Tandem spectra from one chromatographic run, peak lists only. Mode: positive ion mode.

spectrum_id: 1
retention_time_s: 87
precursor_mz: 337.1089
"111.9785","0.875"
"139.1091","0.791"
"240.9727","0.916"
"252.2175","0.959"
"335.1018","1.000"

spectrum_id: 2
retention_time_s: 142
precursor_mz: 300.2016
"93.0794","0.047"
"125.1041","0.055"
"151.0391","0.050"
"159.0665","0.052"
"193.1386","0.130"
"194.1393","0.068"
"206.1539","0.060"
"221.0518","0.052"
"221.2174","0.088"
"226.0935","0.055"
"234.1670","0.055"
"239.2374","0.210"
"240.2388","0.075"
"241.2360","0.093"
"250.1519","0.142"
"257.0398","0.065"
"257.2477","0.203"
"258.2474","0.137"
"262.9446","0.050"
"275.2532","0.127"
"279.8994","0.055"
"300.2018","1.000"

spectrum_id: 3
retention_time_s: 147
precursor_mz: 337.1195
"237.0813","0.769"
"255.9665","1.000"
"305.2590","0.846"
"319.2049","0.846"
"319.6811","0.808"
"335.1750","0.538"

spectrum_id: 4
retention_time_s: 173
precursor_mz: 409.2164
"107.9632","0.035"
"111.0111","0.035"
"113.0242","0.131"
"125.0306","0.039"
"129.0218","0.048"
"131.0375","0.119"
"136.1749","0.037"
"147.0297","0.059"
"149.0484","0.078"
"157.0556","0.074"
"159.0644","0.041"
"167.0608","0.080"
"175.0680","0.074"
"193.0725","0.122"
"201.0744","0.074"
"217.0587","0.044"
"219.0919","0.106"
"245.1478","0.037"
"247.0856","1.000"
"248.0945","0.119"
"265.0953","0.376"
"363.2054","0.072"

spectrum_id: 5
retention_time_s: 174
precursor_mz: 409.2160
"108.9955","0.047"
"111.0098","0.149"
"113.0241","0.098"
"129.0204","0.111"
"131.0367","0.081"
"133.0356","0.043"
"147.0344","0.077"
"149.0504","0.068"
"154.0544","0.043"
"157.0554","0.094"
"167.0639","0.049"
"175.0623","0.070"
"185.1214","0.111"
"219.0908","0.117"
"247.0851","1.000"
"248.0891","0.238"
"255.0825","0.049"
"265.0972","0.385"
"266.0970","0.083"
"267.0899","0.053"
"363.2009","0.238"
"364.2095","0.064"

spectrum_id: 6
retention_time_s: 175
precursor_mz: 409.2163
"100.9958","0.065"
"113.0280","0.130"
"129.0215","0.123"
"131.0379","0.166"
"147.0303","0.166"
"149.0522","0.078"
"151.0415","0.075"
"201.0820","0.143"
"219.0886","0.117"
"237.1028","0.107"
"240.0354","0.078"
"246.1418","0.094"
"246.9409","0.071"
"247.0849","1.000"
"248.0878","0.123"
"249.0856","0.068"
"250.0939","0.075"
"265.0955","0.490"
"266.1010","0.107"
"353.0714","0.068"
"363.2074","0.101"
"394.2621","0.081"

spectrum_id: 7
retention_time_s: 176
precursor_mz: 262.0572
"117.9337","0.067"
"126.9855","0.071"
"129.0234","0.149"
"142.9408","0.067"
"147.0329","0.071"
"157.0522","0.071"
"158.9314","0.067"
"171.9867","0.067"
"173.9945","0.085"
"175.9827","0.078"
"182.1078","1.000"
"183.1117","0.071"
"184.1058","0.099"
"191.0077","0.071"
"192.0099","0.067"
"201.0815","0.113"
"210.0174","0.138"
"232.0420","0.089"
"235.0582","0.195"
"236.0660","0.074"
"242.1096","0.071"
"260.2465","0.078"

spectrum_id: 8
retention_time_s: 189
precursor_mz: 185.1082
"113.9647","0.645"
"117.9790","0.774"
"135.0403","0.839"
"139.9520","0.774"
"141.9726","0.871"
"162.0079","1.000"
"163.9380","0.484"
"170.0600","0.871"
"178.9787","0.774"

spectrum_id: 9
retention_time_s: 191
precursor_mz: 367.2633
"128.1307","0.078"
"147.0488","0.065"
"183.1488","0.103"
"185.1141","0.735"
"186.1214","0.178"
"205.1284","0.065"
"212.8843","0.069"
"217.0497","0.072"
"243.0991","0.056"
"336.8982","0.065"
"365.1369","1.000"

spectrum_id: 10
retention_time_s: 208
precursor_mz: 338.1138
"288.9855","0.220"
"297.9494","0.202"
"313.0470","0.183"
"315.8568","0.183"
"319.1798","0.183"
"319.2899","0.238"
"335.9845","0.128"
"338.1109","1.000"

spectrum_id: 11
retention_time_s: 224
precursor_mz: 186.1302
"102.9552","0.171"
"114.9696","0.188"
"127.0461","0.231"
"127.0944","0.231"
"130.0734","0.239"
"145.1019","0.401"
"146.9331","0.171"
"151.0194","0.197"
"153.1255","0.171"
"157.1444","0.188"
"159.9733","0.162"
"163.1161","1.000"
"163.9392","0.239"
"165.1288","0.162"
"181.1236","0.188"
"183.1198","0.171"

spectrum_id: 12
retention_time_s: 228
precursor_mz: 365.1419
"164.0753","0.667"
"195.1348","0.637"
"236.0170","0.697"
"277.9666","1.000"
"307.0085","0.606"

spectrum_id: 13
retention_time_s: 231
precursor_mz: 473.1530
"160.9938","0.156"
"161.0162","0.074"
"179.0036","0.230"
"179.0987","0.074"
"215.0277","0.129"
"217.0759","0.129"
"251.0634","0.082"
"279.0569","0.203"
"280.0598","0.137"
"281.0582","0.098"
"290.1634","0.113"
"297.0671","1.000"
"298.0715","0.238"
"309.0992","0.094"
"315.0677","0.109"
"331.1179","0.098"
"376.0616","0.094"
"412.1744","0.078"
"435.2038","0.078"
"440.1242","0.094"
"445.1562","0.078"
"454.1315","0.102"

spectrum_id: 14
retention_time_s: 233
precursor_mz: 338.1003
"127.9059","1.000"
"160.9959","0.792"
"239.2291","0.792"
"248.8849","0.833"
"251.0639","0.833"
"268.8480","0.875"
"279.0534","1.000"
"279.1564","0.750"
"287.0997","0.792"
"297.0619","0.584"
"308.0723","0.792"
"314.0437","0.917"

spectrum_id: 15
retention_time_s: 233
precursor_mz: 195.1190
"105.0340","1.000"
"106.0352","0.145"
"123.0431","0.264"
"125.0386","0.068"
"129.9986","0.088"
"130.9638","0.062"
"137.0958","0.080"
"139.0529","0.116"
"153.0657","0.051"
"153.9458","0.054"
"165.0522","0.054"
"167.0299","0.082"
"169.9927","0.057"
"177.0952","0.054"
"177.9297","0.060"
"179.1304","0.057"
"188.0490","0.057"

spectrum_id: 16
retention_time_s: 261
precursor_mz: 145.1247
"90.9036","0.062"
"101.0397","0.056"
"103.0752","0.305"
"104.0089","0.056"
"104.0799","0.065"
"109.1043","0.054"
"110.1050","0.093"
"115.0742","0.232"
"116.9706","0.056"
"117.0738","0.054"
"117.0907","0.184"
"122.0211","0.062"
"125.0928","0.054"
"127.1110","0.088"
"143.1096","0.065"
"145.1227","1.000"

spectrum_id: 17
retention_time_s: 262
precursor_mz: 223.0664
"86.0014","0.238"
"101.9449","0.229"
"105.0680","0.209"
"133.0140","0.162"
"137.0299","0.219"
"158.9765","0.238"
"162.9669","0.181"
"174.9887","0.219"
"178.9974","0.181"
"191.0039","0.371"
"196.9721","0.276"
"198.9582","0.371"
"207.0320","1.000"
"208.0406","0.171"
"209.0201","0.286"
"214.9810","0.200"
"223.0626","0.695"

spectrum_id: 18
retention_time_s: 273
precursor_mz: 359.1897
"105.0333","0.125"
"106.0381","0.054"
"107.0487","0.108"
"115.0561","0.063"
"119.0886","0.083"
"129.0753","0.068"
"131.0798","0.063"
"135.0803","0.199"
"136.0842","0.054"
"145.0658","0.131"
"147.0716","0.063"
"163.0766","0.211"
"173.0965","0.248"
"174.1031","0.108"
"191.1078","0.593"
"209.1168","1.000"
"210.1217","0.234"
"246.9407","0.063"
"256.2170","0.068"
"293.1371","0.063"
"294.1217","0.057"
"343.1413","0.066"

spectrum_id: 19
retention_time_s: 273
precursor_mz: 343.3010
"95.0887","0.103"
"97.9638","0.043"
"105.0334","0.079"
"107.9713","0.063"
"109.1001","0.047"
"163.0752","0.216"
"173.0953","0.040"
"192.1055","0.045"
"230.8773","0.054"
"240.2320","1.000"
"241.2348","0.144"
"242.2376","0.063"
"256.8959","0.047"
"261.1901","0.054"
"293.1478","0.036"
"303.2509","0.047"
"341.1959","0.081"

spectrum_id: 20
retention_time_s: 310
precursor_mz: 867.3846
"453.1685","1.000"
"454.1720","0.279"
"455.1680","0.123"
"456.1679","0.031"

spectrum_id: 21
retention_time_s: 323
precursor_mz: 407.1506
"104.0089","0.064"
"122.0178","0.055"
"132.9874","0.058"
"166.0063","0.055"
"241.1362","0.070"
"323.1642","0.145"
"324.1674","0.055"
"355.1946","0.055"
"390.1789","0.058"
"405.1567","0.064"
"407.1465","1.000"

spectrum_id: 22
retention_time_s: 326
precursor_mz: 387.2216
"104.0738","0.031"
"107.0488","0.049"
"133.0653","0.052"
"135.0804","0.105"
"136.8600","0.032"
"145.0983","0.048"
"147.0809","0.087"
"148.0147","0.032"
"148.0872","0.035"
"173.0942","0.291"
"174.0995","0.044"
"191.1064","1.000"
"192.1089","0.163"
"234.1059","0.032"
"237.1490","0.540"
"238.1523","0.087"
"369.2056","0.039"
"371.1812","0.041"

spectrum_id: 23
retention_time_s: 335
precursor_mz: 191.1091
"103.0571","0.042"
"107.0495","0.182"
"107.9590","0.044"
"114.9730","0.042"
"115.0540","0.089"
"116.0646","0.051"
"132.0513","0.051"
"133.0172","0.058"
"133.0584","0.047"
"135.0806","0.320"
"136.0880","0.040"
"147.0799","0.058"
"148.0873","0.047"
"152.0596","0.042"
"164.0754","0.042"
"164.9807","0.042"
"167.9742","0.047"
"173.0416","0.044"
"173.0939","0.044"
"178.0661","0.056"
"187.0707","0.100"
"191.1060","1.000"

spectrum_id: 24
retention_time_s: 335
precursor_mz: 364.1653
"107.0478","0.156"
"323.1600","0.463"
"324.1720","0.110"
"349.0593","0.116"
"364.1609","1.000"

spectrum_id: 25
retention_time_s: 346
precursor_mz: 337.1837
"159.0015","0.154"
"208.1736","0.128"
"294.1864","0.154"
"335.2179","0.128"
"337.1793","1.000"

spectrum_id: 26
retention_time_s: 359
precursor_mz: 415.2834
"107.9754","0.087"
"124.9304","0.084"
"138.0896","0.065"
"161.1319","0.076"
"168.1009","0.069"
"179.1116","0.084"
"196.0944","0.204"
"197.0959","0.065"
"201.1668","0.084"
"226.1034","0.084"
"279.9754","0.084"
"281.1476","0.076"
"282.8971","0.076"
"337.1803","0.076"
"369.2104","0.124"
"400.7702","0.069"
"415.2779","1.000"

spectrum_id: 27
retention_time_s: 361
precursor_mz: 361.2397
"163.0757","1.000"
"164.0741","0.390"
"203.9415","0.317"
"208.8255","0.293"
"245.2162","0.244"
"287.8816","0.341"
"327.2767","0.256"

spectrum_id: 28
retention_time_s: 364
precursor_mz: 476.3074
"107.0457","0.044"
"116.0520","0.052"
"116.0799","0.044"
"135.0808","0.146"
"136.0842","0.046"
"146.1148","0.048"
"171.1273","0.044"
"173.0962","0.150"
"174.1036","0.054"
"176.1414","0.054"
"191.1065","1.000"
"192.1094","0.142"
"233.1364","0.046"
"253.1436","0.071"
"285.0817","0.044"
"305.1524","0.048"
"309.2058","0.290"
"310.2101","0.073"
"323.1588","0.125"
"346.9007","0.046"
"383.8737","0.044"
"459.2807","0.063"

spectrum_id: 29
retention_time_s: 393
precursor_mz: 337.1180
"151.0927","0.690"
"213.9938","1.000"
"247.1282","0.759"

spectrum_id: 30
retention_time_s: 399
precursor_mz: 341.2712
"105.0339","0.126"
"163.0732","0.244"
"164.0754","0.069"
"236.1088","0.060"
"254.9243","0.057"
"256.0110","0.066"
"322.2385","0.063"
"339.0988","0.055"
"341.2662","1.000"

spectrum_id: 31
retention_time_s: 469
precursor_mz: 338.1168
"137.1299","1.000"
"217.0351","0.870"
"301.1013","0.826"
"313.0541","0.870"

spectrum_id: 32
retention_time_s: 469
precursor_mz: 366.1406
"135.1149","0.316"
"137.0601","0.333"
"231.1510","0.404"
"243.0934","0.369"
"248.2703","0.386"
"253.9949","0.333"
"261.0874","0.351"
"294.2445","0.369"
"310.0047","0.351"
"333.0013","0.421"
"366.1378","1.000"

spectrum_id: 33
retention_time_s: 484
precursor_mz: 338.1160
"107.9713","1.000"
"227.1436","0.769"

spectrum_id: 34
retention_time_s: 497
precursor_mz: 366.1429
"185.8850","0.411"
"187.1449","0.411"
"243.0989","0.250"
"247.2345","0.375"
"366.1401","1.000"

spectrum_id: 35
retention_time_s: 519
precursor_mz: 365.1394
"105.0291","0.035"
"107.9660","0.030"
"147.1185","0.045"
"158.9642","0.045"
"163.0747","0.046"
"244.0931","0.035"
"282.8218","0.041"
"349.2891","0.035"
"365.1349","1.000"

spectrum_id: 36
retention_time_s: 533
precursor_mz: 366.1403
"129.9882","0.134"
"133.9865","0.140"
"141.1116","0.122"
"160.1215","0.140"
"161.1347","0.085"
"184.8861","0.116"
"194.8543","0.128"
"243.0995","0.122"
"366.1401","1.000"

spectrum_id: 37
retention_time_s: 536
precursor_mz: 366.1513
"129.9872","0.772"
"168.0848","0.909"
"243.0930","0.682"
"307.1545","1.000"

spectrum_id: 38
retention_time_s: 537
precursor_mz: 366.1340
"161.9381","0.219"
"243.0987","0.187"
"252.8713","0.219"
"364.2345","0.250"
"366.1378","1.000"

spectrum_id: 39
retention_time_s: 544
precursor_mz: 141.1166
"98.0722","0.068"
"100.1111","0.040"
"112.0871","0.463"
"116.9695","0.051"
"141.1135","1.000"

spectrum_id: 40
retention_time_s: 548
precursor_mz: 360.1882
"91.0572","0.075"
"105.0347","0.305"
"107.9665","0.198"
"158.9664","0.057"
"163.0758","1.000"
"164.0781","0.072"
"186.1236","0.063"
"219.1402","0.078"
"226.9459","0.072"
"228.8939","0.063"
"269.1053","0.060"
"327.2289","0.072"

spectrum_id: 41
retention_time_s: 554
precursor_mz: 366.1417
"112.0879","0.174"
"219.2050","0.132"
"304.2559","0.153"
"366.1393","1.000"

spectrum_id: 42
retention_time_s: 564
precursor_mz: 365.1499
"107.9651","0.274"
"117.0909","0.226"
"127.1468","0.226"
"129.9860","0.262"
"213.1337","0.226"
"243.1023","1.000"
"255.2256","0.226"
"318.9134","0.226"
"347.3191","0.238"
"363.1689","0.226"
"363.2408","0.262"

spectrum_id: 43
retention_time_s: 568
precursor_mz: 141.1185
"98.0708","0.230"
"100.1116","0.101"
"100.9576","0.180"
"112.0867","1.000"
"113.0908","0.151"
"123.1126","0.165"
"125.9703","0.180"
"126.1064","0.151"
"126.9674","0.216"
"139.1299","0.151"

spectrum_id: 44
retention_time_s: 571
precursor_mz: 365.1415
"109.9678","0.500"
"151.1073","0.475"
"226.9557","0.350"
"243.1066","1.000"
"249.9710","0.625"
"281.1476","0.475"

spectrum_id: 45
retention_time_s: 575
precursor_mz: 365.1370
"107.9671","0.022"
"141.1186","0.036"
"151.0950","0.030"
"158.9663","0.030"
"179.0903","0.041"
"200.8638","0.030"
"205.1297","0.031"
"243.0961","0.023"
"363.2101","0.025"
"365.1362","1.000"

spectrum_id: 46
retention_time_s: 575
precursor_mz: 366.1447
"151.0926","0.412"
"165.0903","0.372"
"243.0981","1.000"
"319.2933","0.372"
"347.3227","0.588"

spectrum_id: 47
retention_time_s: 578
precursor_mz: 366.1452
"135.0635","0.870"
"164.9960","0.914"
"190.9061","0.826"
"197.9724","0.914"
"243.0983","1.000"
"320.8588","0.870"

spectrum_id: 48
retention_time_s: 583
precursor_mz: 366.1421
"105.0356","0.186"
"107.0889","0.209"
"125.0216","0.186"
"155.8410","0.163"
"218.0965","0.147"
"243.0959","0.202"
"366.1382","1.000"

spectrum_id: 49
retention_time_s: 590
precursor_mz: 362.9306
"105.0352","0.437"
"107.9703","0.204"
"129.9872","0.184"
"158.9653","0.553"
"163.0742","1.000"
"164.0779","0.456"
"164.0982","0.184"
"165.0843","0.194"
"221.1165","0.194"
"226.9536","0.388"
"231.0254","0.184"
"243.0943","0.301"
"258.8275","0.184"
"296.8352","0.184"
"361.1403","0.136"

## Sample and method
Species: Homo sapiens
Instrument: maXis
Study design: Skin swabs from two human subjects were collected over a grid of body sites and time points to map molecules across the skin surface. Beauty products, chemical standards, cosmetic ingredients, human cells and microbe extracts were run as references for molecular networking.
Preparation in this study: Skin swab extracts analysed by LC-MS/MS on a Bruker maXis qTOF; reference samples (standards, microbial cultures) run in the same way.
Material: skin swab
Study: Topobiographical molecular analysis of human skin
Accession: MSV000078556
